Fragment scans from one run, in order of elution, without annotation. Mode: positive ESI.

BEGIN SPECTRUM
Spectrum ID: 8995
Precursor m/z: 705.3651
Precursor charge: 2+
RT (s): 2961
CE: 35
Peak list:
491.284;0.25
570.363;0.07
604.429;0.26
609.142;0.12
613.840;0.07
622.879;1.00
623.587;0.08
675.553;0.52
735.423;0.37
806.535;0.24
919.464;0.34
920.450;0.07
1145.649;0.16
1244.728;0.11
END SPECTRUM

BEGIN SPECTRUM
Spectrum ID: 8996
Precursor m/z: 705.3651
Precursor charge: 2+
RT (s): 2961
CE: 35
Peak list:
491.295;0.15
573.493;0.05
604.464;0.18
623.089;1.00
675.384;0.36
676.503;0.07
735.363;0.29
736.435;0.06
806.380;0.17
807.528;0.05
919.510;0.19
920.475;0.11
1145.520;0.09
1146.662;0.05
END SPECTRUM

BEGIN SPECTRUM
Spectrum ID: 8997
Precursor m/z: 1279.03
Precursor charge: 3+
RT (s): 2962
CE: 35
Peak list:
1503.943;0.29
1834.973;0.17
1902.010;0.29
1922.896;0.13
1932.640;0.64
1934.350;0.14
1944.485;1.00
1950.965;0.22
1953.203;0.77
1959.595;0.12
1973.761;0.25
1987.109;0.15
1992.355;0.30
1998.066;0.16
END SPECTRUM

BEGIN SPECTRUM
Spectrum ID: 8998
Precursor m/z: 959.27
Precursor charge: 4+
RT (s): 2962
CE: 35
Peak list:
1813.448;0.09
1828.982;0.17
1848.344;0.21
1850.391;0.09
1851.509;0.08
1896.902;0.19
1946.596;0.10
1947.368;1.00
1952.617;0.17
1970.579;0.34
1971.585;0.10
1974.191;0.21
1989.791;0.21
1995.250;0.22
END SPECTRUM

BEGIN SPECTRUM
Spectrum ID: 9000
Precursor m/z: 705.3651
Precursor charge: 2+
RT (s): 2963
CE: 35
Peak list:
491.453;0.16
573.391;0.07
587.388;0.05
604.445;0.26
608.808;0.08
622.858;1.00
623.574;0.10
675.423;0.60
676.464;0.05
735.371;0.38
806.478;0.24
919.569;0.40
1145.490;0.13
1244.686;0.08
END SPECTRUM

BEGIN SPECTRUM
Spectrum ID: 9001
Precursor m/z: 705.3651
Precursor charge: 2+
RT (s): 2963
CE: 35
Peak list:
491.296;0.11
604.332;0.20
609.182;0.07
623.094;1.00
675.479;0.28
676.540;0.11
735.417;0.28
736.345;0.06
806.455;0.16
807.558;0.07
919.558;0.24
920.489;0.14
1145.539;0.08
1245.636;0.07
END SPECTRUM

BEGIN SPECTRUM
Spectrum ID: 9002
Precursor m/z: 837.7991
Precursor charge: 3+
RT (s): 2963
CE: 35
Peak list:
1933.600;0.08
1936.490;0.11
1943.450;0.13
1956.234;0.28
1971.212;0.10
1974.874;0.10
1980.837;0.73
1982.680;0.46
1985.763;0.18
1987.490;0.15
1989.505;0.54
1990.417;1.00
1991.959;0.23
1996.627;0.12
END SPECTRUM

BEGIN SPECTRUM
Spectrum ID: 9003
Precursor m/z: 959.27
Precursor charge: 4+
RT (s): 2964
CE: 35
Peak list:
1894.907;0.15
1903.072;0.25
1925.739;0.10
1955.065;1.00
1960.991;0.17
1967.009;0.11
1973.052;0.11
1974.209;0.24
1980.814;0.29
1984.244;0.13
1987.755;0.41
1990.777;0.13
1991.612;0.51
1998.055;0.66
END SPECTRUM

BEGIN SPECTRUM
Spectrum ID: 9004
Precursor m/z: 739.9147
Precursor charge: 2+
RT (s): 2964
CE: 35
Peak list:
641.285;0.02
695.213;0.03
697.886;0.27
712.900;1.00
713.546;0.04
721.869;0.25
1169.957;0.03
END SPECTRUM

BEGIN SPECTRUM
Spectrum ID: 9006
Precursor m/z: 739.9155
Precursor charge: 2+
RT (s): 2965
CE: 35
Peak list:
658.936;0.03
696.462;0.02
697.934;0.22
704.149;0.06
712.910;1.00
721.936;0.33
END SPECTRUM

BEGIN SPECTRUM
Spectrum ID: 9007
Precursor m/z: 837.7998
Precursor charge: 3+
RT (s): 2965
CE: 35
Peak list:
930.099;0.20
1032.587;0.14
1887.196;0.31
1909.700;0.43
1918.885;0.14
1919.990;0.15
1923.699;0.25
1942.916;0.41
1961.855;0.19
1969.597;1.00
1970.257;0.12
1973.465;0.49
1994.925;0.21
1998.269;0.13
END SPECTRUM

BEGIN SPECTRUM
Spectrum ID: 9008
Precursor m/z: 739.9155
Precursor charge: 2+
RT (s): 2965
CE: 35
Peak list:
659.191;0.05
698.066;0.42
704.438;0.02
713.104;1.00
714.037;0.03
722.102;0.25
END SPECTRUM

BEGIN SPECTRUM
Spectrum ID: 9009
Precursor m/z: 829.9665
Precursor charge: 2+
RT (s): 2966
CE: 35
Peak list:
420.257;0.05
620.564;0.07
684.452;0.28
706.505;0.27
716.161;0.08
719.089;0.11
727.987;0.51
743.430;0.72
812.192;0.15
916.632;1.00
953.573;0.18
1126.695;0.21
1239.716;0.37
1367.921;0.25
END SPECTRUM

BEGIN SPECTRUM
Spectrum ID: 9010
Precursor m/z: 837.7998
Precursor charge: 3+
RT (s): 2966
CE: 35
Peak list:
653.440;0.51
827.549;0.43
930.193;1.00
1032.656;0.36
1134.395;0.63
1896.021;0.49
1907.679;0.96
1917.107;0.66
1939.531;0.36
1940.176;0.38
1971.647;0.27
1983.948;0.27
1985.968;0.39
1997.777;0.73
END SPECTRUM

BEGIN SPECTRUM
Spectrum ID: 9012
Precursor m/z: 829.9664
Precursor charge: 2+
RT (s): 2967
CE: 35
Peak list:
620.380;0.07
684.543;0.20
706.572;0.25
715.967;0.08
719.140;0.09
728.072;0.55
743.430;0.73
812.565;0.06
916.465;1.00
917.633;0.09
953.539;0.15
1126.782;0.16
1239.653;0.36
1367.790;0.16
END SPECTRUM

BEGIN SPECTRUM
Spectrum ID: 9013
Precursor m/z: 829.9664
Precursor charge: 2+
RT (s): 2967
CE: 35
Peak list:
620.524;0.17
684.662;0.25
706.430;0.21
727.869;0.32
728.472;0.25
743.401;0.67
744.399;0.21
812.453;0.18
916.527;1.00
917.653;0.28
1126.727;0.19
1239.725;0.29
1367.788;0.18
1368.832;0.14
END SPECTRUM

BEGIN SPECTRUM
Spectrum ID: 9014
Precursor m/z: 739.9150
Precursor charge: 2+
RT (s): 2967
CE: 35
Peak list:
658.951;0.03
697.975;0.27
703.979;0.07
712.927;1.00
713.717;0.03
721.931;0.21
743.430;0.02
END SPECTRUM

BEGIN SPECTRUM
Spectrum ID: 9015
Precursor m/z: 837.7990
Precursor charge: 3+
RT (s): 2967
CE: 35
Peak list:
653.414;0.12
827.474;0.13
929.961;0.25
1804.881;0.10
1812.489;0.14
1835.806;0.18
1904.272;0.21
1940.395;0.11
1973.342;0.20
1974.021;0.11
1975.262;0.29
1985.311;0.28
1986.364;1.00
1991.100;0.12
END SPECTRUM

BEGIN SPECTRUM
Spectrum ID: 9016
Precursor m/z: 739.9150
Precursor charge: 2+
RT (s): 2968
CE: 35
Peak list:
659.077;0.05
698.147;0.31
704.281;0.03
713.127;1.00
722.019;0.30
END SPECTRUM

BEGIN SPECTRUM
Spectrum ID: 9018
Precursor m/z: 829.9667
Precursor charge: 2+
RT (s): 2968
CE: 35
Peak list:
684.641;0.30
706.384;0.21
716.218;0.10
728.229;0.75
743.451;0.72
744.554;0.23
916.493;1.00
917.548;0.33
953.523;0.13
1126.691;0.15
1239.753;0.36
1240.685;0.13
1367.776;0.15
1368.715;0.14
END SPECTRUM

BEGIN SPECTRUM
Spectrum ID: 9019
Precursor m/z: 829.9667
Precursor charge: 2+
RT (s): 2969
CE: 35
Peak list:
620.746;0.06
684.463;0.34
706.496;0.15
719.260;0.14
727.996;0.37
728.711;0.06
743.413;0.57
812.393;0.06
916.516;1.00
917.531;0.07
953.503;0.12
1126.745;0.13
1239.764;0.26
1367.817;0.18
END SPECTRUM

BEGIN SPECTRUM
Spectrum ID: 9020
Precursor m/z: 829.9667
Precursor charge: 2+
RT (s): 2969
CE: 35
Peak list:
684.637;0.31
706.437;0.21
719.274;0.14
728.219;0.68
743.437;0.82
744.469;0.32
916.547;1.00
917.541;0.52
1126.609;0.20
1127.625;0.13
1239.745;0.35
1240.765;0.21
1367.834;0.17
1368.857;0.15
END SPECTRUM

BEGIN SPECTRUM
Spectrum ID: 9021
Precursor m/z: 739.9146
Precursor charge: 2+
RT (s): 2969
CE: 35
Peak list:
659.215;0.04
698.170;0.39
704.032;0.03
713.103;1.00
722.045;0.30
743.402;0.03
END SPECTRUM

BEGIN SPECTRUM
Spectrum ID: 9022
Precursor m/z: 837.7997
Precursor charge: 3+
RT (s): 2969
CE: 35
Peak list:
1775.971;0.13
1864.950;0.15
1874.550;0.13
1911.306;0.13
1936.843;0.54
1952.180;0.12
1974.189;0.29
1980.040;0.12
1980.700;0.15
1984.131;0.16
1989.019;0.16
1991.122;0.24
1994.935;1.00
1996.659;0.20
END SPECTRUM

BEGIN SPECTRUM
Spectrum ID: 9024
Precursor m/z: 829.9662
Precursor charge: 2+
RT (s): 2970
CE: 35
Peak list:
684.587;0.26
706.415;0.18
727.934;0.27
728.569;0.31
743.450;0.71
744.505;0.17
916.556;1.00
917.625;0.32
953.501;0.14
1126.733;0.17
1239.685;0.26
1240.697;0.13
1367.846;0.20
1368.783;0.11
END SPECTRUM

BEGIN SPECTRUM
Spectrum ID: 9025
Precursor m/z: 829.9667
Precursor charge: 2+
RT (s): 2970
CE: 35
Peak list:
684.660;0.33
706.409;0.21
707.553;0.14
719.267;0.16
727.935;0.30
728.724;0.37
743.439;0.76
744.434;0.27
916.534;1.00
917.584;0.42
1126.687;0.20
1239.771;0.31
1240.751;0.23
1367.973;0.20
END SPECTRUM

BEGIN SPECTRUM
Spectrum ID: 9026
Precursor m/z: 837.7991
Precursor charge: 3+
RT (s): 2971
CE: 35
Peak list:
653.426;0.53
827.516;0.56
930.264;1.00
1032.600;0.33
1806.823;0.40
1919.344;0.68
1946.594;0.35
1949.084;0.63
1969.301;0.75
1978.302;0.47
1989.353;0.29
1996.007;0.73
1997.334;0.46
1999.138;0.49
END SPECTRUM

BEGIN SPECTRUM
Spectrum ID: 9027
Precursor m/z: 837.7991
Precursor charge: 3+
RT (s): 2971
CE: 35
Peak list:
1916.061;0.31
1925.658;0.65
1932.443;0.20
1947.320;0.80
1963.752;0.47
1968.837;0.27
1970.583;0.91
1979.854;0.26
1981.448;0.31
1984.159;0.80
1986.642;0.30
1990.602;1.00
1993.555;0.57
1994.384;0.35
END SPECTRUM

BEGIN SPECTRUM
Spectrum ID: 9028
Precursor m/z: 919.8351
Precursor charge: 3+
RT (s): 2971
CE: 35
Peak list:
843.302;0.15
1073.661;0.19
1904.462;0.17
1926.173;0.17
1943.237;0.44
1949.069;0.40
1974.430;0.42
1976.065;0.68
1978.452;0.54
1984.036;0.74
1994.353;0.27
1996.971;1.00
1997.606;0.41
1998.511;0.40
END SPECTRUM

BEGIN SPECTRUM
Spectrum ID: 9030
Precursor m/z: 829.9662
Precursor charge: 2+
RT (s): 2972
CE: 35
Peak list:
684.792;0.38
706.416;0.26
719.276;0.13
728.239;0.67
743.447;0.79
744.454;0.30
916.538;1.00
917.553;0.48
953.516;0.11
1126.647;0.21
1239.766;0.32
1240.725;0.20
1367.846;0.18
1368.814;0.16
END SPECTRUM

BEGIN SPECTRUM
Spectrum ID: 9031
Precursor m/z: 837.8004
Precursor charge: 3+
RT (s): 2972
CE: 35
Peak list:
653.417;0.29
827.521;0.28
930.000;0.43
930.662;0.14
1032.663;0.15
1134.728;0.17
1882.157;0.14
1965.247;0.50
1966.853;0.50
1969.848;0.14
1973.595;0.13
1979.711;1.00
1990.285;0.22
1998.990;0.54
END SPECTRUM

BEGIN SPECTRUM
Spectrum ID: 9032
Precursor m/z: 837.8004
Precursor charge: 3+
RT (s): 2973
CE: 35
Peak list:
1891.994;0.06
1898.909;0.08
1908.328;0.09
1932.831;0.21
1941.217;0.15
1967.052;0.23
1968.462;0.11
1975.909;0.06
1979.957;0.08
1983.692;0.07
1987.248;1.00
1987.866;0.51
1989.767;0.20
1998.740;0.08
END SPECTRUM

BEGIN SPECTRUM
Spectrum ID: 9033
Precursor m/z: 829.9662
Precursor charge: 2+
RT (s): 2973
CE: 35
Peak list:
620.761;0.17
684.844;0.30
706.491;0.20
707.481;0.21
728.418;0.87
729.202;0.27
743.409;0.68
744.491;0.68
916.493;0.74
917.557;1.00
918.572;0.28
1127.670;0.23
1240.759;0.35
1368.981;0.22
END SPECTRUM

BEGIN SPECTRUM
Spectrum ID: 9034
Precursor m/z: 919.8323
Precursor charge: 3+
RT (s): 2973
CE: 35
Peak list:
1908.793;0.22
1929.643;0.21
1951.106;0.21
1959.150;0.24
1962.689;0.31
1968.024;0.26
1971.950;0.79
1974.131;1.00
1978.662;0.28
1980.412;0.23
1982.108;0.23
1986.886;0.52
1992.867;0.46
1998.083;0.22
END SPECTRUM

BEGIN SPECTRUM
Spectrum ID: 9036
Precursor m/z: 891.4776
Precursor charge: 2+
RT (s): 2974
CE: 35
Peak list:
475.273;0.06
626.438;0.07
707.557;0.25
708.517;0.06
725.565;0.62
769.506;0.08
807.955;0.09
816.845;0.10
908.250;0.07
945.365;0.11
988.185;0.06
1057.630;1.00
1156.867;0.06
1307.918;0.08
END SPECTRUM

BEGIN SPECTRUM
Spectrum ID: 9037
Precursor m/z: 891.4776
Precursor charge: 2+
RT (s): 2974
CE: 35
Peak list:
475.300;0.02
626.421;0.03
707.489;0.36
708.360;0.03
725.397;0.57
807.990;0.03
816.952;0.07
908.511;0.02
1057.579;1.00
1058.555;0.04
1156.648;0.06
1255.655;0.04
1307.488;0.03
END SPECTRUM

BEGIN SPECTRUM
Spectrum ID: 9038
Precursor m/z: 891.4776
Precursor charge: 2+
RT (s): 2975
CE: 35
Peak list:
626.408;0.04
627.482;0.03
707.467;0.41
708.491;0.21
725.450;0.67
726.397;0.19
808.435;0.04
817.128;0.10
1057.611;1.00
1058.664;0.61
1156.599;0.06
1157.555;0.05
1307.700;0.05
1308.645;0.03
END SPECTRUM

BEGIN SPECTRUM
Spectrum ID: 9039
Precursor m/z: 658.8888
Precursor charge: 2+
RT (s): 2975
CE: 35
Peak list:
292.306;0.12
420.184;0.12
556.926;0.21
574.372;0.97
575.361;0.14
649.935;0.11
743.479;1.00
744.487;0.22
784.559;0.22
897.588;0.48
898.649;0.13
1025.619;0.57
1026.550;0.25
1112.743;0.19
END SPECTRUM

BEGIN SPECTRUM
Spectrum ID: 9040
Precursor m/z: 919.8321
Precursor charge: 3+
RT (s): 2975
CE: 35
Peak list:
653.220;0.48
1053.262;0.39
1073.693;0.59
1074.604;0.34
1909.844;0.58
1931.873;0.60
1938.432;0.70
1942.226;0.42
1955.111;0.35
1955.971;0.68
1958.571;0.34
1986.894;1.00
1994.969;0.80
1997.421;0.97
END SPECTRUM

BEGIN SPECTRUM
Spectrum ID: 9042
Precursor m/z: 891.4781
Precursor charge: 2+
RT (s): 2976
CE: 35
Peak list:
608.525;0.02
626.408;0.03
707.444;0.37
725.410;0.52
808.107;0.03
816.912;0.06
1057.568;1.00
1058.600;0.02
1156.549;0.07
1179.671;0.02
1255.591;0.03
1307.808;0.05
END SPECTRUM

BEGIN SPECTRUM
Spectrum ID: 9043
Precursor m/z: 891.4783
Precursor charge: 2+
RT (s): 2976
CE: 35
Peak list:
626.398;0.04
707.590;0.31
708.466;0.02
725.477;0.44
808.093;0.09
816.971;0.06
876.117;0.03
908.603;0.03
937.658;0.04
1057.500;1.00
1156.737;0.04
1179.610;0.02
1289.800;0.02
1307.810;0.02
END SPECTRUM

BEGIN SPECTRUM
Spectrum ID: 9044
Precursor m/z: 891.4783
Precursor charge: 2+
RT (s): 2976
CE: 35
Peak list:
626.358;0.04
707.450;0.44
708.511;0.16
725.437;0.64
726.497;0.25
808.280;0.04
817.278;0.15
1057.604;1.00
1058.568;0.60
1156.553;0.08
1157.540;0.06
1255.639;0.03
1307.749;0.05
1308.796;0.04
END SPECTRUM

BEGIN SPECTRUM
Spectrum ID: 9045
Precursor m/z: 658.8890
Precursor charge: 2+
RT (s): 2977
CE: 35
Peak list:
292.197;0.18
364.410;0.13
556.982;0.32
574.410;0.84
575.391;0.14
650.053;0.11
743.454;1.00
744.469;0.19
784.519;0.30
897.531;0.36
898.544;0.13
1025.666;0.64
1026.728;0.14
1112.717;0.20
END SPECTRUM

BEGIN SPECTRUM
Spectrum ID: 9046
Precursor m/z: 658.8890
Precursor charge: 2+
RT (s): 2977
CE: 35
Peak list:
292.183;0.19
420.208;0.11
557.101;0.49
574.400;1.00
575.397;0.26
650.144;0.19
743.462;0.97
744.451;0.28
784.545;0.30
897.595;0.43
898.675;0.20
1025.670;0.57
1026.651;0.29
1112.693;0.17
END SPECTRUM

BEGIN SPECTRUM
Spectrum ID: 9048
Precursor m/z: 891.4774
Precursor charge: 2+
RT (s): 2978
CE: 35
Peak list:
475.374;0.02
608.398;0.03
626.438;0.03
707.500;0.36
708.497;0.03
724.951;0.06
725.563;0.54
816.868;0.05
1057.617;1.00
1058.562;0.02
1156.665;0.07
1179.632;0.03
1255.597;0.03
1307.735;0.06
END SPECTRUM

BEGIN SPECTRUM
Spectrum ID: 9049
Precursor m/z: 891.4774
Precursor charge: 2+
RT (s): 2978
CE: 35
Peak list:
475.256;0.03
603.329;0.02
626.368;0.03
707.535;0.32
725.418;0.49
807.996;0.04
816.877;0.10
1057.570;1.00
1156.601;0.06
1255.568;0.04
1289.666;0.03
1307.457;0.03
1451.704;0.02
END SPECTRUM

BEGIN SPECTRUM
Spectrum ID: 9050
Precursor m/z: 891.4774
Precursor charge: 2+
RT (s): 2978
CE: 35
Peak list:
608.413;0.03
626.443;0.04
707.507;0.39
708.452;0.10
725.395;0.56
726.435;0.11
817.161;0.08
908.625;0.02
1057.609;1.00
1058.683;0.35
1156.591;0.09
1157.574;0.02
1179.644;0.02
1307.664;0.05
END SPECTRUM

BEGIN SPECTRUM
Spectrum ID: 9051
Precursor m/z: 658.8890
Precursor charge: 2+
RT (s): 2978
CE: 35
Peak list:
292.249;0.14
364.372;0.12
533.357;0.09
556.971;0.27
574.419;0.89
641.254;0.11
743.476;1.00
744.470;0.16
784.561;0.23
897.643;0.40
953.538;0.10
1025.654;0.54
1026.697;0.13
1112.704;0.22
END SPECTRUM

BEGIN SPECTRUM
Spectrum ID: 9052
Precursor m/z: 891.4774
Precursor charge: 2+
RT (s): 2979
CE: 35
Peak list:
707.426;0.28
708.508;0.25
709.421;0.09
725.450;0.50
726.433;0.40
727.435;0.11
817.339;0.10
818.063;0.11
1057.571;0.48
1058.578;1.00
1059.563;0.43
1157.626;0.08
1158.587;0.06
1308.813;0.06
END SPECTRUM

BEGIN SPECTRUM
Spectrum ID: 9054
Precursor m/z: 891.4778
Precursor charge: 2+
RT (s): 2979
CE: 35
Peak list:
626.402;0.05
707.444;0.38
708.517;0.46
709.471;0.12
725.441;0.38
726.462;0.46
727.537;0.15
808.980;0.05
817.943;0.16
1057.610;0.52
1058.587;1.00
1059.603;0.72
1157.513;0.06
1158.641;0.08
END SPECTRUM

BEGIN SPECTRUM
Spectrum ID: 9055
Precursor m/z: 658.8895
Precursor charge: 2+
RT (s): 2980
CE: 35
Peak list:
364.387;0.12
557.106;0.38
574.365;1.00
575.411;0.25
650.111;0.13
743.480;0.88
744.440;0.29
784.539;0.22
897.593;0.40
898.574;0.18
1025.678;0.56
1026.725;0.27
1112.672;0.18
1113.722;0.15
END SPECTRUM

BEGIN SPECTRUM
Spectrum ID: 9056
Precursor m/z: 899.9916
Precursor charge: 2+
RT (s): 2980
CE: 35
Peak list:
736.307;0.38
754.848;0.25
806.478;0.30
826.756;0.72
868.343;0.25
878.668;0.39
883.714;0.39
1002.613;0.51
1073.420;0.33
1193.272;1.00
1233.039;0.29
1330.176;0.31
1756.828;0.29
1764.753;0.29
END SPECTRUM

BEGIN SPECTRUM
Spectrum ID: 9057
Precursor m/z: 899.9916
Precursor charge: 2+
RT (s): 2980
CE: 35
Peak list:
491.317;0.06
707.523;0.30
708.560;0.25
725.478;0.52
726.502;0.31
836.263;0.12
875.647;0.08
937.686;0.15
1073.546;0.64
1074.607;1.00
1075.560;0.14
1173.536;0.14
1537.425;0.06
1765.073;0.26
END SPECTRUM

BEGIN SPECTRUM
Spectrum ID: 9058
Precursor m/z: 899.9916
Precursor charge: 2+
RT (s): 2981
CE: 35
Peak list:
707.545;0.26
708.308;0.52
725.576;0.54
727.517;0.16
827.527;0.21
1073.584;0.46
1075.310;1.00
1174.580;0.15
1307.985;0.21
1369.729;0.18
1533.695;0.25
1535.955;0.15
1736.288;0.18
1764.906;0.18
END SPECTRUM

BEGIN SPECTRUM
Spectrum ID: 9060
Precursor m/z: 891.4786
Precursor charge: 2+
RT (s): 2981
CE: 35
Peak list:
707.457;0.32
708.483;0.40
709.495;0.18
725.423;0.52
726.419;0.54
727.348;0.21
808.536;0.05
817.823;0.15
1057.554;0.47
1058.572;1.00
1059.584;0.77
1156.602;0.04
1157.561;0.06
1308.806;0.05
END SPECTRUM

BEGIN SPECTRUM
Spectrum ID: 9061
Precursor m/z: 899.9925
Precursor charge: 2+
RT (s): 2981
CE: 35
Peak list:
431.433;0.47
608.895;0.54
659.098;0.62
707.469;0.38
758.180;0.44
780.209;0.39
834.997;0.35
864.415;0.60
976.568;0.60
1073.856;0.90
1765.077;1.00
1777.464;0.34
1785.574;0.51
1798.561;0.41
END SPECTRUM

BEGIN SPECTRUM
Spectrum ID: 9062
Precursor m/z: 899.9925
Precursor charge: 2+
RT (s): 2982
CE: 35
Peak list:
707.217;0.38
725.373;0.32
779.562;0.38
839.780;0.27
841.620;0.36
878.517;0.25
882.364;0.38
1074.584;0.62
1173.782;0.60
1178.430;0.24
1270.000;0.25
1561.868;0.25
1738.650;0.30
1757.951;1.00
END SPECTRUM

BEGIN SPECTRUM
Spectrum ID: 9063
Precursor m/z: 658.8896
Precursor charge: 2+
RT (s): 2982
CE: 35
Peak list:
292.235;0.19
364.320;0.15
557.065;0.39
574.338;0.88
575.466;0.27
650.166;0.24
743.447;1.00
744.396;0.36
784.538;0.24
897.598;0.45
898.610;0.21
1025.633;0.54
1026.671;0.28
1112.674;0.20
END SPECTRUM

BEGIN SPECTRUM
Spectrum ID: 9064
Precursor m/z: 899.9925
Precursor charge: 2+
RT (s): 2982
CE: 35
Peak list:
708.510;1.00
709.551;0.29
725.569;0.42
801.612;0.21
827.410;0.21
878.991;0.45
882.965;0.57
1073.344;0.29
1074.678;0.32
1558.915;0.43
1666.717;0.29
1749.610;0.97
1786.173;0.18
1793.468;0.29
END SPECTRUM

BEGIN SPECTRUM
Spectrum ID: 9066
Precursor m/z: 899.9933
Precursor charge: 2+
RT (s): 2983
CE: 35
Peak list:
690.425;0.36
707.379;0.80
726.482;0.35
737.961;0.53
739.184;0.84
827.076;0.36
868.792;0.80
872.891;0.51
882.830;1.00
991.750;0.49
1347.822;0.59
1687.799;0.77
1702.509;0.49
1771.330;0.98
END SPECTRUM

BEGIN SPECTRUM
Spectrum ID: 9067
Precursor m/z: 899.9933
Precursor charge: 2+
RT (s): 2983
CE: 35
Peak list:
365.353;0.17
452.415;0.19
477.864;0.24
491.573;0.59
687.278;0.23
765.323;0.26
823.970;0.60
878.227;1.00
1031.686;0.25
1129.588;0.30
1137.467;0.24
1536.240;0.23
1753.918;0.22
1771.824;0.24
END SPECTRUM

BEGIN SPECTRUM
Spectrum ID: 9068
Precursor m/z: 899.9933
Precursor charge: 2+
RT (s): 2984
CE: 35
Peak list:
726.725;0.32
732.940;0.23
809.324;0.34
913.485;0.26
1073.717;0.30
1074.807;1.00
1075.726;0.25
1180.700;0.45
1199.848;0.60
1349.031;0.39
1484.773;0.25
1538.639;0.24
1722.865;0.20
1797.092;0.28
END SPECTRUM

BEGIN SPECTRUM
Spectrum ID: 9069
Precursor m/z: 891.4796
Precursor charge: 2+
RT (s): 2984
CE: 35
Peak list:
707.545;0.17
708.661;0.27
709.504;0.17
725.383;0.36
726.388;0.50
727.389;0.26
728.388;0.07
818.069;0.09
818.677;0.10
1057.815;0.16
1058.698;0.71
1059.650;1.00
1060.568;0.73
1158.704;0.11
END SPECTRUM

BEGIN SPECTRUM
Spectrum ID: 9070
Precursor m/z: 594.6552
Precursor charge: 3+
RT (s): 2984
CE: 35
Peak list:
454.769;0.15
475.319;0.08
529.242;0.43
544.877;0.39
583.441;0.14
626.519;0.10
654.426;0.15
707.475;0.30
725.534;1.00
767.460;0.06
809.435;0.19
816.984;0.81
908.550;0.66
1057.599;0.10
END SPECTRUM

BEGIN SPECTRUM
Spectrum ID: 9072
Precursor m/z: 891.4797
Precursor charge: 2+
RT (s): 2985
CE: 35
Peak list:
707.545;0.32
708.544;0.29
709.560;0.21
710.564;0.07
725.528;0.37
726.489;0.45
727.450;0.31
728.430;0.10
809.597;0.08
818.467;0.12
1057.687;0.17
1058.606;0.53
1059.578;1.00
1060.681;0.84
END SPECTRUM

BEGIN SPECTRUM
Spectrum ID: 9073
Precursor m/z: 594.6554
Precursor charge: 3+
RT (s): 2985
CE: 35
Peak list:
454.695;0.20
475.349;0.16
529.274;0.47
544.985;0.58
583.370;0.22
626.361;0.14
654.297;0.12
707.440;0.44
725.387;0.96
726.555;0.10
809.452;0.20
817.040;1.00
908.556;0.63
1057.601;0.14
END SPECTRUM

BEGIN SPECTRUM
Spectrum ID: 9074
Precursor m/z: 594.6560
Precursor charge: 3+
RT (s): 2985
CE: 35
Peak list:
454.658;0.18
475.315;0.14
529.256;0.39
544.947;0.44
583.400;0.22
626.451;0.12
654.442;0.15
707.557;0.42
725.412;1.00
767.471;0.10
809.526;0.20
816.917;0.83
908.542;0.59
1057.583;0.15
END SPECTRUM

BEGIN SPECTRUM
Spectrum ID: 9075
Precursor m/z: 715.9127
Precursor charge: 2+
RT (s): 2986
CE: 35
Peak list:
292.227;0.13
420.282;0.09
478.454;0.10
570.312;0.17
604.922;0.08
613.907;0.64
688.449;1.00
698.202;0.15
743.458;0.88
744.532;0.07
898.565;0.25
953.567;0.08
1011.662;0.51
1139.743;0.45
END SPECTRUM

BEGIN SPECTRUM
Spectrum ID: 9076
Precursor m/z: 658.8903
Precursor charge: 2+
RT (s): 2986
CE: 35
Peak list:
292.155;0.18
557.170;0.37
574.445;1.00
575.454;0.38
649.936;0.16
650.663;0.16
743.478;0.95
744.459;0.53
784.443;0.21
897.634;0.46
898.638;0.25
1025.675;0.46
1026.709;0.39
1112.664;0.21
END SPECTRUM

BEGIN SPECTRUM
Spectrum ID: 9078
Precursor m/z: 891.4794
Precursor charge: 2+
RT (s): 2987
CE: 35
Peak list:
707.487;0.43
708.456;0.42
709.484;0.21
710.544;0.11
725.389;0.32
726.408;0.57
727.497;0.27
728.395;0.10
817.903;0.11
1057.534;0.18
1058.588;0.67
1059.648;1.00
1060.741;0.74
1159.710;0.08
END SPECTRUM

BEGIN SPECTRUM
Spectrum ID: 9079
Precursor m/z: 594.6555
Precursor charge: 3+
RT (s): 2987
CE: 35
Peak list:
454.705;0.22
475.286;0.14
529.255;0.29
544.921;0.59
583.480;0.18
626.406;0.13
654.420;0.17
707.446;0.44
725.409;1.00
767.420;0.10
809.503;0.24
816.871;0.85
908.477;0.47
1057.526;0.08
END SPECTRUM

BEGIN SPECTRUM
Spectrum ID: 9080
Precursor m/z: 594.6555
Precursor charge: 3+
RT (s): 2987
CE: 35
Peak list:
454.690;0.19
475.321;0.16
529.237;0.26
545.046;0.64
583.346;0.17
626.425;0.13
707.477;0.42
725.423;1.00
726.445;0.13
808.213;0.14
809.556;0.23
817.101;0.90
908.536;0.60
909.597;0.13
END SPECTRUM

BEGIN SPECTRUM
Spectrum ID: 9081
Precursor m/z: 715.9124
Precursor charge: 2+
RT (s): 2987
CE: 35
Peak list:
292.201;0.14
420.247;0.14
570.420;0.11
605.368;0.10
613.994;0.52
614.611;0.10
688.393;1.00
698.205;0.15
743.517;0.85
744.605;0.11
898.542;0.23
1011.619;0.47
1139.641;0.54
1140.728;0.11
END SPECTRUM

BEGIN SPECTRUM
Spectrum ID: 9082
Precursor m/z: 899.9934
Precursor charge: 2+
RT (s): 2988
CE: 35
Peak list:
317.393;0.11
470.297;0.09
733.543;0.09
788.238;0.26
801.637;0.20
836.609;0.41
864.164;0.10
867.281;0.28
871.518;0.20
872.506;0.10
1384.728;0.11
1742.926;1.00
1778.464;0.26
1789.929;0.25
END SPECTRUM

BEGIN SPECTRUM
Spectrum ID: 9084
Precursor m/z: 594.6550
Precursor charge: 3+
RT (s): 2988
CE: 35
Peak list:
454.815;0.27
475.356;0.18
529.255;0.31
544.999;0.65
583.485;0.24
626.373;0.16
654.388;0.13
707.442;0.36
708.541;0.11
725.405;1.00
809.451;0.28
817.000;1.00
908.482;0.58
1057.610;0.16
END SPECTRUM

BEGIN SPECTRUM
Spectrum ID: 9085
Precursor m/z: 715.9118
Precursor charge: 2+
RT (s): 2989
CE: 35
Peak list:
292.143;0.12
478.315;0.09
570.419;0.12
605.015;0.12
613.857;0.70
688.408;1.00
689.547;0.11
698.483;0.15
743.404;0.88
744.452;0.15
898.513;0.22
953.611;0.11
1011.632;0.53
1139.745;0.57
END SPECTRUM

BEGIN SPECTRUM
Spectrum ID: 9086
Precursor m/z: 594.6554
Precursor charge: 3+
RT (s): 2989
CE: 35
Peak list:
454.688;0.23
475.281;0.20
529.347;0.45
545.051;0.78
583.429;0.21
626.363;0.14
707.469;0.39
725.406;0.97
726.435;0.23
809.451;0.26
817.199;1.00
908.510;0.54
909.609;0.19
1057.664;0.13
END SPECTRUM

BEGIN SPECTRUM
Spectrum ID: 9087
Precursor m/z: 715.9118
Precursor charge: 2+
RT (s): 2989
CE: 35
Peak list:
292.216;0.11
420.265;0.11
570.399;0.12
614.087;0.77
688.492;1.00
689.497;0.38
698.349;0.11
743.445;0.80
744.442;0.27
898.593;0.18
1011.612;0.43
1012.637;0.20
1139.663;0.40
1140.755;0.25
END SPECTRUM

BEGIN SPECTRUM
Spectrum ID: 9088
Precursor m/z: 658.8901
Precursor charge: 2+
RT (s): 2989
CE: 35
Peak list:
292.110;0.16
557.114;0.41
574.400;1.00
575.403;0.36
649.972;0.15
743.449;0.93
744.447;0.49
784.578;0.22
785.498;0.14
897.601;0.37
898.611;0.22
1025.680;0.47
1026.663;0.35
1112.721;0.16
END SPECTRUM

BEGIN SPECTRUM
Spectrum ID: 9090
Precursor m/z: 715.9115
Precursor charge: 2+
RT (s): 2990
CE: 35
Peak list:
292.144;0.09
420.290;0.12
478.308;0.09
605.479;0.11
614.184;0.74
688.466;1.00
689.466;0.23
743.350;0.81
744.531;0.28
898.574;0.22
1011.667;0.34
1012.731;0.19
1139.630;0.43
1140.738;0.26
END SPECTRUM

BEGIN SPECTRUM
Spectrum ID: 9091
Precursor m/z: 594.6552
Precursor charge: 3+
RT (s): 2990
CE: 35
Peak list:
454.744;0.19
475.346;0.18
529.397;0.49
545.061;0.63
583.411;0.22
626.378;0.13
654.493;0.14
707.451;0.40
725.426;0.90
726.435;0.25
809.512;0.24
817.125;1.00
908.484;0.56
909.550;0.16
END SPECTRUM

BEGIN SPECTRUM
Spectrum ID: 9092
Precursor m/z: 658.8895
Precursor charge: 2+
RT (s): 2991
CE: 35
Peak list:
557.170;0.37
574.409;1.00
575.435;0.46
649.959;0.18
650.655;0.25
743.458;0.75
744.415;0.54
784.545;0.19
785.537;0.17
897.601;0.40
898.655;0.31
1025.675;0.35
1026.644;0.44
1113.782;0.18
END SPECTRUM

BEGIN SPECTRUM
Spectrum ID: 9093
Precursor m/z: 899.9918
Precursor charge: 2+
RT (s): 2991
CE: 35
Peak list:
461.252;0.16
583.334;0.30
752.926;0.31
781.499;0.33
826.442;0.14
873.307;0.37
875.100;0.16
883.468;0.28
890.133;0.44
914.497;0.48
963.817;0.27
1067.686;1.00
1076.559;0.13
1286.244;0.23
END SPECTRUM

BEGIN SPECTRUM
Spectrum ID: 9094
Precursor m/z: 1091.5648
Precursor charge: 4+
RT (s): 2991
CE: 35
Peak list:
1341.776;0.82
1819.481;0.15
1890.527;0.44
1893.522;0.90
1919.561;0.48
1926.611;1.00
1947.656;0.15
1952.674;0.20
1953.427;0.90
1957.576;0.14
1968.076;0.23
1971.179;0.70
1993.333;0.31
1996.970;0.68
END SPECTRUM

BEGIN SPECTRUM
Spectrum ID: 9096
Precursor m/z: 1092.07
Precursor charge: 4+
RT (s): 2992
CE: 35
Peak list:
1893.658;0.76
1896.418;0.23
1902.209;0.23
1946.276;0.62
1947.541;0.49
1953.836;1.00
1971.926;0.44
1978.920;0.93
1986.895;0.65
1987.851;0.33
1994.136;0.44
1995.427;0.25
1997.014;0.66
1998.815;0.31
END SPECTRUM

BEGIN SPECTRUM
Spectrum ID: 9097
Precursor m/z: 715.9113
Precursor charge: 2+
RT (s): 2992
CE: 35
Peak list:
478.415;0.12
570.608;0.14
614.174;0.77
688.449;1.00
689.496;0.37
698.367;0.15
743.449;0.94
744.512;0.18
898.560;0.13
899.509;0.11
1011.633;0.32
1012.660;0.16
1139.672;0.37
1140.783;0.21
END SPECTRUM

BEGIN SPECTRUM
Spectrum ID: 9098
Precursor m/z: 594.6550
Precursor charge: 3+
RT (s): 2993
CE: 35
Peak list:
454.906;0.22
529.407;0.48
545.031;0.57
583.546;0.16
626.388;0.20
654.420;0.17
707.452;0.34
708.463;0.15
725.410;1.00
726.470;0.25
809.482;0.18
817.158;0.93
908.529;0.63
909.600;0.22
END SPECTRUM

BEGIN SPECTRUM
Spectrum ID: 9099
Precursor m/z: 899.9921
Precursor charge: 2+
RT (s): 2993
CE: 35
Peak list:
673.584;0.29
804.460;0.22
847.361;0.40
852.512;0.37
870.585;0.24
883.118;0.33
924.030;0.47
960.976;0.28
1139.127;0.27
1252.276;0.54
1741.981;0.73
1778.014;0.32
1790.769;1.00
1797.803;0.36
END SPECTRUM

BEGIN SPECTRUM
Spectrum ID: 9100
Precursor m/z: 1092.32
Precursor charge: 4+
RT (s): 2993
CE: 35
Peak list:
1341.955;0.54
1882.409;0.27
1894.360;0.15
1920.035;0.14
1931.962;0.28
1940.486;0.69
1944.241;0.19
1945.532;0.15
1957.353;0.66
1959.200;0.31
1986.961;0.22
1990.377;0.36
1992.926;1.00
1998.895;0.29
END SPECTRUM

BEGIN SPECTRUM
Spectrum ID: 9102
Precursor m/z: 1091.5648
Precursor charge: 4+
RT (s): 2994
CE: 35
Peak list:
629.339;0.07
1292.943;0.09
1341.755;1.00
1899.669;0.08
1912.092;0.34
1942.791;0.15
1948.501;0.13
1949.614;0.39
1972.346;0.42
1983.272;0.11
1987.048;0.25
1990.463;0.07
1997.078;0.11
1997.718;0.06
END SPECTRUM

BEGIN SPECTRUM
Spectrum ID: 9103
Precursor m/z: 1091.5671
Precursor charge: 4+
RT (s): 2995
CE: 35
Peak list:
1117.827;0.07
1249.297;0.07
1292.961;0.11
1341.981;1.00
1342.764;0.04
1893.016;0.08
1928.062;0.06
1929.294;0.11
1932.144;0.04
1945.011;0.04
1954.557;0.16
1971.945;0.11
1990.448;0.12
1995.075;0.29
END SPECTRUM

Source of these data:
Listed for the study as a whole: food metagenome, blank sample
Instrument: LTQ-FT (Thermo Fisher Scientific)
Run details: organism: food metagenome; food: Lactic acid bacteria beverages
Dataset: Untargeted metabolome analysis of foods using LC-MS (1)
